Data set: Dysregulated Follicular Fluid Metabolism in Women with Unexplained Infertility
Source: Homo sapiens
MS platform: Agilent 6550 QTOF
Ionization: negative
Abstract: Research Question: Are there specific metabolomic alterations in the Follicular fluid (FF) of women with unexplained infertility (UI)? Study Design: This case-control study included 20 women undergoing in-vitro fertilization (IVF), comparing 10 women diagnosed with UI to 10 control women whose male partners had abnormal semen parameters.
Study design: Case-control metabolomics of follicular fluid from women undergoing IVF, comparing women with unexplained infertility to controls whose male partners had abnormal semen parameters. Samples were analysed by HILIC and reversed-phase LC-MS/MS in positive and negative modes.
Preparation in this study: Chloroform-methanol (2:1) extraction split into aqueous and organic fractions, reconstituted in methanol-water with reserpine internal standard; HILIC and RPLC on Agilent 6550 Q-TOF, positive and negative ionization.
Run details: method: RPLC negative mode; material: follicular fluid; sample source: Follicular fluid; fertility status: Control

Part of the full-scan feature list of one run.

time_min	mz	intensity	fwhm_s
5.58	206.9858	5.2e2	24
5.62	309.1656	1.8e3	24
5.62	425.1951	1.5e3	32
5.62	358.9925	1.3e3	47
5.62	462.1709	9.5e2	25
5.62	284.9911	9.4e2	45
5.62	376.9894	8.5e2	26
5.62	326.9949	7.9e2	12
5.62	312.9879	7.9e2	24
5.62	313.0068	7.3e2	16
5.62	477.0085	6.9e2	8
5.62	527.2124	6.8e2	53
5.62	484.9980	6.4e2	12
5.65	281.0582	1.2e3	93
5.65	298.9928	1.1e3	14
5.65	280.9864	1.1e3	41
5.65	384.9900	9.5e2	44
5.65	268.9831	8.8e2	18
5.65	437.0073	8.8e2	13
5.65	416.9895	8.4e2	27
5.65	370.9966	7.8e2	16
5.65	194.9875	6.8e2	17
5.65	535.0250	5.7e2	11
5.65	509.0120	5.1e2	11
5.65	155.9069	4.9e2	23
5.65	565.0321	3.9e2	11
5.65	263.8503	3.9e2	11
5.65	553.0115	3.3e2	6
5.67	366.9961	1.2e3	37
5.67	422.9979	1.2e3	58
5.67	328.9804	8.9e2	17
5.67	448.9948	8.8e2	13
5.67	463.0031	8.5e2	7
5.67	469.0263	6.2e2	13
5.69	349.1065	2.0e3	44
5.69	192.9882	1.2e3	26
5.69	345.1434	9.3e2	23
5.69	487.0102	8.5e2	13
5.69	461.0060	6.8e2	13
5.69	384.1463	6.5e2	7
